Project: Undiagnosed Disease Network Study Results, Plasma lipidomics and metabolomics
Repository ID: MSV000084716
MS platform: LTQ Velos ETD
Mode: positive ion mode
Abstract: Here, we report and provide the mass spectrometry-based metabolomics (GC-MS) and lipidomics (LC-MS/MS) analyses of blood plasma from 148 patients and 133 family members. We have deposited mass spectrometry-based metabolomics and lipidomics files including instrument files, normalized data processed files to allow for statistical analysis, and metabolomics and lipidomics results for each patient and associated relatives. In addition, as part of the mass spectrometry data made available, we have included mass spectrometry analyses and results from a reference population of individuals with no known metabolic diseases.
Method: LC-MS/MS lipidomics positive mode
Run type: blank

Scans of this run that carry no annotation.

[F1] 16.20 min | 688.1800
	123.040[3]
	149.044[4]
	164.822[3]
	207.033[6]
	223.063[82]
	224.063[19]
	225.057[30]
	226.045[6]
	227.039[8]
	266.999[6]
	268.993[3]
	281.051[55]
	282.052[21]
	283.048[38]
	285.009[21]
	286.011[8]
	287.007[10]
	297.084[7]
	299.061[47]
	300.062[17]
	301.059[30]
	341.017[9]
	342.020[4]
	343.016[8]
	355.070[90]
	356.070[46]
	357.067[100]
	359.028[9]
	360.027[7]
	361.027[11]
	373.099[4]
	429.089[10]
	430.089[6]
	431.085[18]
	509.462[3]

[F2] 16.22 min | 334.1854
	99.102[18]
	101.138[18]
	109.092[14]
	111.072[16]
	113.066[14]
	115.138[16]
	121.132[7]
	123.129[11]
	127.102[7]
	138.977[8]
	141.152[6]
	149.113[15]
	151.067[4]
	155.127[10]
	157.071[22]
	162.116[6]
	167.140[12]
	169.131[20]
	171.106[21]
	185.118[6]
	203.213[5]
	204.128[10]
	214.984[14]
	225.136[5]
	243.191[4]
	259.110[4]
	271.120[5]
	274.193[15]
	289.311[12]
	290.910[4]
	298.208[6]
	299.157[19]
	306.383[6]
	316.174[88]
	317.133[100]
	319.313[5]

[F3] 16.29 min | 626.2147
	149.045[6]
	223.063[33]
	225.043[9]
	266.999[7]
	281.051[27]
	283.263[4]
	285.009[26]
	297.081[4]
	299.061[24]
	341.017[18]
	355.070[100]
	359.028[16]
	371.101[6]
	429.088[7]

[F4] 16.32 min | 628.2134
	133.087[8]
	144.824[6]
	149.046[8]
	165.965[6]
	223.063[43]
	225.043[6]
	225.060[9]
	262.261[6]
	267.001[6]
	268.997[9]
	276.189[6]
	281.051[14]
	283.046[10]
	285.010[20]
	287.006[20]
	297.089[5]
	299.060[18]
	301.060[12]
	304.320[5]
	337.286[6]
	341.021[14]
	343.017[14]
	355.070[61]
	356.071[38]
	357.067[100]
	361.028[20]
	431.088[10]
	464.724[5]
	512.120[5]
	564.772[7]

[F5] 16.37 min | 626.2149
	123.041[3]
	149.045[6]
	207.031[3]
	223.063[33]
	225.043[11]
	266.999[7]
	281.051[27]
	283.262[4]
	285.009[23]
	299.061[21]
	341.017[15]
	355.069[100]
	359.028[18]
	371.099[5]
	429.091[5]

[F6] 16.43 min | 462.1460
	149.045[28]
	194.023[5]
	200.202[6]
	257.191[6]
	257.747[5]
	259.708[6]
	275.721[6]
	301.833[5]
	341.018[30]
	342.019[96]
	359.028[31]
	360.028[100]
	430.090[36]

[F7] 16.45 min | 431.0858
	311.303[9]
	341.027[19]
	342.033[27]
	342.994[100]
	358.981[4]
	359.972[4]
	360.979[15]
	413.309[3]

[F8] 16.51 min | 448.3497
	99.086[6]
	141.103[19]
	142.117[9]
	149.074[3]
	289.189[15]
	290.146[26]
	307.223[4]
	308.202[8]
	431.337[12]
	432.097[100]
	448.346[6]

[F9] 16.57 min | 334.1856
	97.056[15]
	99.087[15]
	101.134[39]
	109.094[16]
	111.102[14]
	113.096[16]
	115.065[14]
	123.139[7]
	125.134[5]
	131.097[9]
	137.050[4]
	141.145[4]
	146.188[4]
	149.151[18]
	151.127[6]
	153.168[7]
	155.105[9]
	157.144[26]
	165.110[7]
	167.192[9]
	169.182[22]
	171.067[20]
	203.262[6]
	204.152[14]
	215.132[17]
	231.226[4]
	247.209[7]
	257.130[16]
	272.210[6]
	274.183[16]
	276.248[6]
	288.331[5]
	298.176[9]
	299.154[18]
	316.234[67]
	317.191[100]

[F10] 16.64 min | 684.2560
	223.150[5]
	355.094[32]
	371.064[17]
	429.172[7]
	445.111[9]
	577.037[6]
	592.104[11]
	593.150[100]
	666.509[5]
	667.589[8]

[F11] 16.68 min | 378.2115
	97.093[52]
	99.105[54]
	101.076[17]
	111.148[16]
	113.051[51]
	115.100[37]
	131.167[9]
	137.081[7]
	138.184[8]
	139.132[11]
	141.082[21]
	142.129[10]
	151.078[6]
	155.130[16]
	157.157[53]
	159.135[6]
	191.204[7]
	192.216[8]
	203.184[12]
	231.171[20]
	235.169[6]
	248.190[52]
	259.283[7]
	289.229[8]
	290.346[7]
	315.290[10]
	318.079[28]
	319.208[7]
	320.174[7]
	322.129[8]
	334.406[12]
	336.406[7]
	342.351[10]
	343.316[16]
	360.289[100]
	361.291[68]

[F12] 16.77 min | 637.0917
	123.041[4]
	133.086[3]
	147.065[18]
	149.045[73]
	167.055[10]
	221.084[30]
	239.095[13]
	281.050[10]
	299.061[13]
	326.963[4]
	344.976[17]
	359.029[6]
	393.084[4]
	415.036[14]
	460.951[100]
	475.003[10]
	478.960[5]
	525.183[8]
	581.242[29]

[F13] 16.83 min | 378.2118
	85.059[16]
	93.130[6]
	97.100[31]
	99.036[62]
	101.093[26]
	109.122[14]
	111.052[29]
	113.058[41]
	115.069[47]
	123.024[31]
	125.101[7]
	131.027[7]
	137.027[6]
	141.021[39]
	142.151[7]
	155.153[7]
	157.109[46]
	159.097[10]
	171.200[9]
	193.117[9]
	195.205[11]
	248.148[26]
	273.070[7]
	287.245[8]
	290.226[8]
	311.230[7]
	315.146[6]
	318.133[21]
	319.019[9]
	332.255[10]
	333.263[8]
	342.151[13]
	343.105[30]
	359.340[13]
	360.210[100]
	361.145[71]

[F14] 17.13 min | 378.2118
	97.089[27]
	99.064[37]
	101.088[13]
	111.149[14]
	113.061[18]
	115.016[20]
	123.155[20]
	125.131[4]
	137.147[5]
	139.166[4]
	141.169[13]
	142.077[7]
	155.108[5]
	157.087[20]
	159.141[5]
	165.212[4]
	181.062[4]
	191.156[5]
	195.144[4]
	231.116[6]
	248.252[11]
	278.303[4]
	290.234[5]
	295.349[4]
	301.167[4]
	315.139[4]
	318.154[19]
	320.322[9]
	332.153[9]
	334.168[4]
	342.184[8]
	343.214[14]
	359.317[12]
	360.269[53]
	361.203[36]
	378.211[100]

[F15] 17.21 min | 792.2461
	281.096[4]
	355.127[4]
	357.148[4]
	371.193[5]
	373.103[5]
	429.081[7]
	430.094[7]
	431.081[11]
	445.132[6]
	446.222[4]
	447.207[8]
	503.087[11]
	504.134[11]
	505.126[23]
	521.222[7]
	743.123[100]
	757.282[21]

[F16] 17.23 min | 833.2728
	237.229[12]
	313.259[14]
	343.097[13]
	355.097[36]
	355.987[21]
	377.155[11]
	429.406[21]
	459.410[13]
	477.359[13]
	499.319[20]
	501.581[14]
	503.350[22]
	504.197[11]
	513.326[19]
	521.155[17]
	533.364[14]
	547.247[10]
	587.175[11]
	589.432[28]
	603.585[13]
	615.114[16]
	645.452[16]
	702.784[13]
	703.552[47]
	717.493[16]
	719.285[12]
	744.988[11]
	745.595[17]
	772.684[12]
	773.641[54]
	774.605[18]
	789.479[25]
	797.382[13]
	815.320[100]
	816.448[48]
	821.785[10]

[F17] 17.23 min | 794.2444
	102.973[16]
	113.009[17]
	127.928[23]
	137.051[18]
	237.078[65]
	239.074[32]
	242.217[21]
	281.055[23]
	337.105[19]
	341.031[20]
	343.012[25]
	355.069[45]
	356.072[44]
	357.067[100]
	358.068[37]
	361.030[39]
	465.748[19]
	471.508[23]
	577.159[20]
	669.791[23]

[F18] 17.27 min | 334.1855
	95.132[8]
	97.046[39]
	99.059[19]
	101.135[44]
	109.095[16]
	111.113[17]
	113.139[31]
	115.141[25]
	123.108[15]
	124.064[7]
	125.136[7]
	131.063[9]
	141.090[6]
	149.094[20]
	153.078[6]
	157.015[15]
	167.080[22]
	169.147[21]
	171.151[39]
	178.136[6]
	180.215[6]
	187.114[9]
	194.114[6]
	204.212[9]
	215.136[19]
	256.272[8]
	257.201[7]
	259.119[10]
	274.253[16]
	276.162[14]
	299.217[26]
	305.968[8]
	310.832[7]
	315.342[7]
	316.269[100]
	317.111[100]

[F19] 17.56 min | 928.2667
	355.083[10]
	356.085[7]
	357.093[12]
	358.097[4]
	359.119[4]
	371.207[7]
	372.219[3]
	373.151[8]
	429.103[10]
	430.132[10]
	431.186[23]
	432.120[11]
	433.158[9]
	447.183[5]
	449.146[3]
	505.123[3]
	655.154[4]
	877.296[3]
	891.823[10]
	893.200[100]

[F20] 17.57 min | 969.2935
	259.130[53]
	307.281[44]
	333.032[34]
	335.200[37]
	365.153[41]
	445.281[35]
	455.775[34]
	491.789[35]
	497.292[33]
	525.273[34]
	535.363[34]
	553.493[35]
	555.144[46]
	578.439[65]
	581.431[39]
	629.407[39]
	633.232[47]
	706.438[38]
	711.404[37]
	725.603[36]
	767.435[38]
	779.785[72]
	837.598[34]
	839.738[40]
	881.756[70]
	908.167[66]
	909.275[78]
	910.499[45]
	911.606[100]
	923.635[44]
	933.188[67]
	938.321[48]
	950.731[86]
	951.783[70]
	952.448[34]
	953.381[42]

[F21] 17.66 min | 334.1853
	101.123[15]
	109.104[12]
	111.134[6]
	113.024[14]
	115.103[18]
	125.110[8]
	127.070[4]
	130.983[4]
	137.003[4]
	141.135[13]
	149.093[20]
	151.152[6]
	153.160[4]
	155.118[6]
	157.105[9]
	158.976[6]
	166.968[11]
	168.122[4]
	169.075[30]
	171.077[21]
	183.115[4]
	204.177[6]
	215.169[16]
	229.170[4]
	243.131[5]
	257.162[6]
	271.246[6]
	274.186[16]
	275.292[4]
	276.240[6]
	289.167[5]
	298.356[11]
	299.210[15]
	306.174[5]
	316.264[91]
	317.233[100]

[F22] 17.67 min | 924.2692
	149.045[10]
	161.084[5]
	178.910[5]
	221.082[5]
	223.064[9]
	225.043[15]
	259.919[4]
	266.998[10]
	281.052[27]
	285.009[30]
	299.061[23]
	309.739[4]
	341.018[36]
	355.070[100]
	359.028[40]
	370.827[5]
	371.103[5]
	429.088[8]
	472.729[4]
	610.808[4]
	778.698[5]
	788.454[4]
	836.813[4]
	853.920[3]

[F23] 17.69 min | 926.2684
	267.162[4]
	341.184[5]
	355.109[22]
	356.123[10]
	357.144[15]
	371.268[13]
	372.242[6]
	373.251[8]
	429.136[28]
	430.095[14]
	431.121[28]
	445.200[6]
	446.173[7]
	447.237[11]
	521.299[4]
	579.230[3]
	653.272[7]
	874.754[4]
	889.523[4]
	890.616[39]
	891.425[100]

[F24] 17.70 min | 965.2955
	391.135[16]
	407.084[20]
	419.369[21]
	441.675[18]
	545.729[19]
	561.409[23]
	623.312[16]
	631.448[32]
	633.460[19]
	635.763[28]
	647.545[17]
	656.317[19]
	659.331[20]
	667.554[18]
	692.700[21]
	702.688[16]
	720.715[26]
	733.496[25]
	735.341[30]
	771.390[16]
	777.468[35]
	809.218[20]
	835.518[41]
	861.389[17]
	877.128[44]
	892.347[24]
	903.911[21]
	904.853[23]
	905.628[18]
	906.555[18]
	921.432[71]
	923.379[29]
	929.510[16]
	946.853[44]
	947.665[100]
	948.754[45]

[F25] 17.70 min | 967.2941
	309.185[21]
	393.209[31]
	413.328[17]
	525.432[22]
	549.448[26]
	578.415[18]
	605.441[23]
	640.695[18]
	652.694[19]
	680.353[17]
	681.344[27]
	693.468[22]
	699.333[25]
	715.676[20]
	721.578[23]
	723.540[25]
	737.540[37]
	765.443[23]
	779.165[36]
	807.614[21]
	836.552[41]
	837.606[75]
	843.496[21]
	863.570[17]
	877.690[46]
	879.706[30]
	893.724[32]
	904.471[17]
	906.671[19]
	907.573[67]
	909.479[32]
	922.217[27]
	932.748[40]
	949.496[100]
	950.212[41]
	950.832[26]

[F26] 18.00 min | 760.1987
	184.073[6]
	223.064[37]
	225.043[8]
	266.999[5]
	281.051[28]
	285.009[13]
	297.082[7]
	299.062[25]
	341.018[8]
	355.070[100]
	359.028[8]
	371.101[13]
	429.089[15]

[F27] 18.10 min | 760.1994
	184.073[27]
	223.063[38]
	225.043[7]
	266.999[4]
	281.051[28]
	285.009[11]
	297.082[7]
	299.061[23]
	341.017[8]
	355.070[100]
	359.028[9]
	371.101[14]
	429.089[17]

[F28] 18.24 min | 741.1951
	253.091[4]
	265.222[3]
	267.235[4]
	293.237[3]
	295.136[4]
	309.195[4]
	323.231[4]
	367.230[4]
	381.218[7]
	437.208[4]
	439.333[4]
	467.400[3]
	481.232[3]
	495.401[4]
	497.258[5]
	537.294[3]
	551.459[3]
	553.362[4]
	563.152[4]
	599.496[3]
	611.319[11]
	637.130[9]
	653.542[3]
	667.461[3]
	680.513[4]
	681.470[10]
	682.602[4]
	695.477[3]
	705.478[3]
	722.770[7]
	723.547[35]
	725.062[100]
	725.850[4]

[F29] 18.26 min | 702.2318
	149.044[12]
	151.913[3]
	223.064[22]
	224.032[3]
	224.065[7]
	225.045[14]
	242.191[4]
	266.996[13]
	268.997[5]
	281.051[30]
	282.051[12]
	283.048[18]
	285.010[34]
	286.007[11]
	287.005[17]
	299.060[27]
	300.061[12]
	301.060[17]
	341.018[21]
	342.015[8]
	343.015[23]
	355.069[83]
	356.070[47]
	357.067[100]
	359.028[25]
	359.149[4]
	360.029[12]
	361.025[23]
	373.104[6]
	430.091[5]
	431.086[9]
	437.280[4]
	531.661[3]
	592.157[4]
	643.061[3]
	656.473[4]

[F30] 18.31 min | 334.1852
	97.102[30]
	99.063[25]
	101.043[29]
	109.065[8]
	111.143[13]
	113.083[17]
	115.154[24]
	123.071[10]
	131.167[5]
	141.023[9]
	149.048[12]
	151.082[6]
	153.143[7]
	155.127[9]
	157.045[36]
	163.167[4]
	164.961[4]
	167.147[19]
	169.032[25]
	171.198[26]
	204.172[8]
	215.120[20]
	241.129[6]
	267.207[9]
	271.252[10]
	274.262[13]
	275.209[8]
	276.330[7]
	281.163[4]
	288.166[15]
	290.324[12]
	298.196[6]
	299.136[25]
	306.254[10]
	316.356[99]
	317.195[100]

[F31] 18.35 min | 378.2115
	97.058[25]
	99.099[69]
	101.140[22]
	111.072[36]
	113.142[37]
	115.059[39]
	123.061[27]
	127.115[6]
	137.055[10]
	140.077[5]
	141.154[20]
	142.153[20]
	149.066[5]
	157.165[37]
	165.101[8]
	171.167[5]
	173.161[6]
	193.205[5]
	195.143[9]
	196.067[7]
	219.029[5]
	227.122[6]
	231.209[6]
	248.164[22]
	277.168[6]
	295.209[6]
	297.166[8]
	301.174[6]
	316.268[5]
	318.212[25]
	320.251[8]
	342.378[13]
	343.191[12]
	359.315[20]
	360.202[100]
	361.155[89]

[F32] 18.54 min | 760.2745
	184.067[10]
	281.123[3]
	355.057[9]
	356.096[3]
	357.128[5]
	371.170[5]
	372.096[3]
	373.128[5]
	429.113[19]
	430.090[16]
	431.081[38]
	445.145[8]
	446.307[4]
	447.132[12]
	505.133[3]
	653.129[12]
	667.533[5]
	669.066[100]
	699.507[4]
	700.477[4]
	725.561[3]
	741.663[6]
	742.829[15]
	743.627[16]

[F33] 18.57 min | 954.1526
	147.066[14]
	149.045[73]
	167.056[6]
	221.084[23]
	225.042[10]
	239.095[10]
	281.049[16]
	285.010[8]
	299.062[14]
	326.966[8]
	341.018[13]
	344.976[15]
	355.073[3]
	359.028[11]
	400.986[26]
	415.726[3]
	418.995[9]
	460.951[36]
	478.964[4]
	534.970[34]
	571.994[3]
	594.937[55]
	608.986[8]
	640.854[10]
	654.902[47]
	656.410[3]
	668.955[29]
	712.896[8]
	726.958[4]
	728.922[100]
	742.974[34]
	777.171[3]

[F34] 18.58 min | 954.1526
	817.102[8]
	831.144[19]
	847.132[9]
	905.140[100]
	919.185[33]
	921.105[28]
	936.019[5]
	937.134[21]

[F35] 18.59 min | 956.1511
	95.074[6]
	147.066[13]
	149.045[73]
	151.043[11]
	167.055[9]
	221.083[16]
	225.043[7]
	232.811[5]
	281.051[12]
	299.061[12]
	342.013[6]
	370.356[6]
	400.984[22]
	402.983[9]
	441.797[5]
	460.950[15]
	461.950[10]
	462.947[13]
	525.826[7]
	534.971[10]
	535.971[16]
	536.968[23]
	594.939[13]
	595.940[13]
	596.935[34]
	613.699[6]
	654.906[11]
	656.904[37]
	670.950[15]
	696.083[6]
	728.927[18]
	729.915[21]
	730.920[100]
	744.973[30]
	791.453[6]
	922.114[7]

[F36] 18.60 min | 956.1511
	819.111[5]
	832.125[3]
	833.122[18]
	849.098[12]
	907.036[100]
	907.682[3]
	920.243[5]
	921.181[43]
	923.057[28]
	938.013[4]
	938.997[31]

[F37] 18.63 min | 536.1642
	147.066[10]
	149.045[56]
	167.055[8]
	221.084[15]
	223.063[12]
	225.043[4]
	239.095[5]
	281.051[100]
	299.061[86]
	326.965[11]
	341.018[15]
	344.976[21]
	355.070[3]
	359.028[14]
	415.036[58]
	503.107[3]

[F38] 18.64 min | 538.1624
	147.065[15]
	149.045[97]
	150.044[12]
	151.041[26]
	167.055[15]
	221.084[15]
	223.065[13]
	225.057[7]
	239.095[4]
	281.051[89]
	282.051[38]
	283.048[100]
	299.061[80]
	300.062[37]
	301.058[94]
	304.903[17]
	322.914[16]
	327.967[5]
	328.963[14]
	341.017[9]
	343.015[20]
	344.975[10]
	345.975[10]
	346.973[26]
	357.067[5]
	359.029[10]
	360.030[6]
	360.838[18]
	361.026[19]
	415.035[16]
	416.036[16]
	417.034[99]
	419.852[56]
	453.858[6]
	478.865[57]
	505.105[8]

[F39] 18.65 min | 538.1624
	281.091[8]
	282.106[5]
	283.086[9]
	504.414[7]
	505.138[35]
	520.198[18]
	521.165[100]

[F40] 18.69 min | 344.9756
	106.030[3]
	121.053[8]
	133.091[7]
	135.137[3]
	137.130[5]
	153.113[5]
	155.171[4]
	166.144[5]
	167.173[4]
	171.168[5]
	172.975[3]
	179.184[11]
	185.197[4]
	197.149[10]
	217.234[7]
	235.070[8]
	239.203[6]
	246.265[6]
	252.157[5]
	259.191[12]
	260.882[5]
	262.957[24]
	267.242[5]
	270.225[3]
	271.175[22]
	273.320[6]
	285.255[34]
	287.300[26]
	301.163[10]
	317.273[4]
	319.197[6]
	326.215[9]
	327.314[100]
	328.357[26]
	330.272[5]
